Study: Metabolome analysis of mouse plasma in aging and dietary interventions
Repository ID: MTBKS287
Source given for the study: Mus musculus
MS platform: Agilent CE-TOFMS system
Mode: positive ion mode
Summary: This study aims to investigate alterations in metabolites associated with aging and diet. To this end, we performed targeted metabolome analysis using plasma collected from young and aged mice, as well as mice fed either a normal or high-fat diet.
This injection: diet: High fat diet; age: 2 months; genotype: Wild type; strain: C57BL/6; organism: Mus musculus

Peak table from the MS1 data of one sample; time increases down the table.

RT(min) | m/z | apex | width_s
33.64 | 267.228 | 2.2e3 | 15
33.67 | 68.020 | 4.1e3 | 13
33.67 | 67.238 | 2.9e3 | 5
33.68 | 64.020 | 3.1e3 | 17
33.70 | 67.460 | 2.4e3 | 8
33.70 | 64.896 | 2.3e3 | 6
33.71 | 165.015 | 2.4e3 | 8
33.72 | 129.029 | 9.0e3 | 3
33.72 | 66.667 | 4.1e3 | 3
33.72 | 68.017 | 3.7e3 | 9
33.73 | 93.049 | 3.8e3 | 7
33.74 | 66.394 | 6.5e3 | 8
33.74 | 64.980 | 2.6e3 | 6
33.74 | 67.399 | 2.4e3 | 7
33.76 | 377.323 | 3.0e3 | 10
33.77 | 425.220 | 6.4e3 | 9
33.79 | 93.053 | 3.3e3 | 9
33.79 | 67.200 | 3.1e3 | 7
33.79 | 68.072 | 2.5e3 | 8
33.79 | 67.484 | 2.2e3 | 6
33.80 | 67.171 | 3.7e3 | 9
33.81 | 107.069 | 3.6e3 | 15
33.83 | 66.277 | 7.2e3 | 7
33.84 | 66.644 | 4.3e3 | 8
33.84 | 66.752 | 4.2e3 | 5
33.84 | 66.710 | 4.1e3 | 3
33.84 | 93.050 | 3.4e3 | 8
33.87 | 425.213 | 6.4e3 | 3
33.87 | 97.171 | 3.8e3 | 26
33.90 | 66.983 | 3.2e3 | 5
33.90 | 67.361 | 2.6e3 | 5
33.91 | 68.021 | 4.1e3 | 10
33.91 | 267.229 | 2.6e3 | 13
33.91 | 64.016 | 2.6e3 | 11
33.93 | 66.780 | 3.9e3 | 3
33.93 | 84.962 | 2.6e3 | 19
33.94 | 153.031 | 7.2e3 | 9
33.94 | 165.015 | 2.8e3 | 25
33.96 | 164.985 | 2.7e3 | 25
33.97 | 66.029 | 8.4e3 | 9
33.98 | 107.072 | 3.4e3 | 16
33.98 | 135.024 | 3.3e3 | 7
33.98 | 182.038 | 2.8e3 | 7
33.99 | 66.230 | 8.1e3 | 7
33.99 | 297.239 | 2.6e3 | 20
34.00 | 66.771 | 3.8e3 | 6
34.01 | 66.474 | 5.3e3 | 5
34.01 | 93.050 | 3.3e3 | 9
34.01 | 101.009 | 2.5e3 | 35
34.01 | 97.211 | 2.4e3 | 5
34.03 | 66.024 | 8.6e3 | 8
34.03 | 64.016 | 2.6e3 | 5
34.07 | 425.213 | 6.4e3 | 11
34.08 | 161.059 | 3.3e3 | 95
34.09 | 116.996 | 5.1e3 | 6
34.09 | 66.738 | 4.0e3 | 5
34.10 | 66.940 | 3.3e3 | 5
34.11 | 101.013 | 2.3e3 | 7
34.12 | 66.277 | 6.9e3 | 7
34.12 | 135.028 | 4.0e3 | 49
34.12 | 64.020 | 2.7e3 | 16
34.13 | 162.991 | 5.3e3 | 29
34.13 | 107.069 | 3.7e3 | 7
34.13 | 84.962 | 3.1e3 | 29
34.13 | 134.039 | 3.1e3 | 207
34.13 | 67.427 | 2.4e3 | 7
34.13 | 137.032 | 2.3e3 | 79
34.16 | 425.219 | 7.1e3 | 7
34.16 | 67.181 | 3.2e3 | 8
34.17 | 66.587 | 4.7e3 | 5
34.18 | 67.257 | 3.0e3 | 8
34.18 | 83.149 | 2.6e3 | 15
34.18 | 183.211 | 2.4e3 | 55
34.19 | 129.033 | 8.6e3 | 29
34.19 | 66.390 | 6.1e3 | 4
34.21 | 97.203 | 2.3e3 | 4
34.22 | 68.018 | 4.0e3 | 18
34.23 | 116.986 | 4.4e3 | 6
34.23 | 64.980 | 2.6e3 | 4
34.24 | 251.073 | 2.6e3 | 31
34.26 | 101.009 | 2.4e3 | 12
34.27 | 425.213 | 6.6e3 | 35
34.27 | 107.069 | 3.7e3 | 23
34.27 | 87.079 | 2.7e3 | 51
34.30 | 66.024 | 8.7e3 | 5
34.30 | 153.035 | 7.1e3 | 30
34.30 | 182.033 | 3.3e3 | 7
34.31 | 67.026 | 3.2e3 | 5
34.32 | 68.020 | 3.9e3 | 15
34.32 | 203.073 | 2.3e3 | 9
34.33 | 66.564 | 4.8e3 | 9
34.36 | 64.016 | 3.0e3 | 7
34.37 | 135.028 | 3.4e3 | 37
34.38 | 116.996 | 5.4e3 | 9
34.38 | 66.757 | 4.0e3 | 7
34.39 | 425.219 | 6.4e3 | 7
34.40 | 129.029 | 8.0e3 | 6
34.40 | 84.959 | 2.4e3 | 17
34.40 | 64.928 | 2.2e3 | 7
34.42 | 182.038 | 2.7e3 | 7
34.42 | 51.105 | 2.4e3 | 35
34.44 | 66.719 | 3.9e3 | 5
34.44 | 67.162 | 3.5e3 | 5
34.46 | 67.441 | 2.3e3 | 5
34.47 | 66.277 | 7.5e3 | 10
34.47 | 66.691 | 4.1e3 | 5
34.47 | 125.039 | 2.9e3 | 118
34.47 | 64.756 | 2.2e3 | 6
34.48 | 201.112 | 2.4e3 | 11
34.48 | 101.013 | 2.3e3 | 13
34.50 | 66.366 | 6.1e3 | 7
34.50 | 116.996 | 5.1e3 | 5
34.51 | 107.073 | 3.4e3 | 5
34.51 | 165.014 | 2.3e3 | 11
34.52 | 129.029 | 8.1e3 | 21
34.54 | 203.074 | 2.2e3 | 3
34.56 | 153.031 | 7.0e3 | 4
34.57 | 67.021 | 3.3e3 | 6
34.58 | 161.054 | 3.2e3 | 5
34.59 | 93.061 | 7.3e3 | 4
34.59 | 297.239 | 3.1e3 | 21
34.60 | 66.917 | 3.3e3 | 7
34.61 | 116.996 | 4.4e3 | 11
34.61 | 107.073 | 3.6e3 | 17
34.61 | 101.010 | 2.2e3 | 17
34.62 | 66.493 | 5.2e3 | 9
34.62 | 66.738 | 3.8e3 | 7
34.63 | 425.219 | 6.0e3 | 4
34.63 | 107.069 | 3.7e3 | 7
34.66 | 67.290 | 2.6e3 | 5
34.67 | 66.502 | 5.2e3 | 7
34.67 | 162.996 | 3.3e3 | 19
34.70 | 66.305 | 6.9e3 | 5
34.72 | 66.719 | 3.8e3 | 8
34.72 | 67.262 | 2.7e3 | 8
34.72 | 195.033 | 2.3e3 | 13
34.73 | 101.025 | 2.3e3 | 5
34.74 | 66.230 | 8.0e3 | 5
34.74 | 66.973 | 3.2e3 | 5
34.76 | 297.239 | 3.4e3 | 9
34.76 | 101.030 | 2.5e3 | 5
34.77 | 251.080 | 2.2e3 | 13
34.78 | 195.134 | 6.2e3 | 19
34.79 | 385.291 | 2.8e3 | 131
34.80 | 177.018 | 2.7e3 | 13
34.81 | 65.967 | 8.9e3 | 7
34.81 | 179.036 | 2.7e3 | 9
34.82 | 83.149 | 2.8e3 | 4
34.83 | 161.054 | 3.0e3 | 6
34.84 | 67.021 | 3.2e3 | 5
34.86 | 65.958 | 9.0e3 | 13
34.86 | 68.072 | 2.6e3 | 14
34.86 | 67.503 | 2.4e3 | 9
34.89 | 107.069 | 3.5e3 | 4
34.89 | 67.399 | 2.4e3 | 6
34.90 | 129.033 | 7.1e3 | 9
34.90 | 66.851 | 3.4e3 | 3
34.90 | 64.020 | 2.8e3 | 16
34.90 | 297.245 | 2.8e3 | 25
34.90 | 201.112 | 2.4e3 | 8
34.92 | 93.087 | 5.0e3 | 10
34.94 | 297.239 | 2.8e3 | 7
34.96 | 68.022 | 4.3e3 | 25
34.96 | 162.996 | 3.8e3 | 13
34.96 | 457.353 | 3.2e3 | 237
34.97 | 64.016 | 2.9e3 | 15
34.99 | 153.035 | 7.3e3 | 27
34.99 | 66.432 | 5.8e3 | 6
34.99 | 66.917 | 3.4e3 | 3
34.99 | 203.073 | 2.4e3 | 6
35.00 | 65.986 | 8.9e3 | 7
35.00 | 66.540 | 4.8e3 | 5
35.00 | 84.077 | 2.3e3 | 25
35.01 | 51.106 | 2.3e3 | 48
35.03 | 182.033 | 3.1e3 | 19
35.03 | 201.117 | 2.2e3 | 7
35.04 | 203.078 | 2.5e3 | 14
35.06 | 251.073 | 2.9e3 | 36
35.07 | 425.219 | 6.6e3 | 21
35.09 | 66.832 | 3.7e3 | 4
35.09 | 101.013 | 2.3e3 | 21
35.11 | 153.031 | 7.5e3 | 13
35.11 | 97.172 | 3.8e3 | 103
35.11 | 107.073 | 3.5e3 | 16
35.11 | 67.446 | 2.5e3 | 9
35.11 | 87.077 | 2.3e3 | 3
35.12 | 66.352 | 6.4e3 | 6
35.12 | 97.211 | 2.5e3 | 9
35.13 | 107.069 | 3.6e3 | 9
35.13 | 267.234 | 2.2e3 | 6
35.14 | 87.042 | 3.3e3 | 85
35.16 | 425.213 | 6.3e3 | 12
35.16 | 67.200 | 3.1e3 | 3
35.16 | 385.290 | 2.5e3 | 7
35.17 | 116.996 | 5.1e3 | 24
35.18 | 385.298 | 2.4e3 | 11
35.18 | 67.522 | 2.3e3 | 5
35.19 | 64.933 | 2.3e3 | 7
35.20 | 66.277 | 7.4e3 | 8
35.21 | 68.076 | 2.5e3 | 10
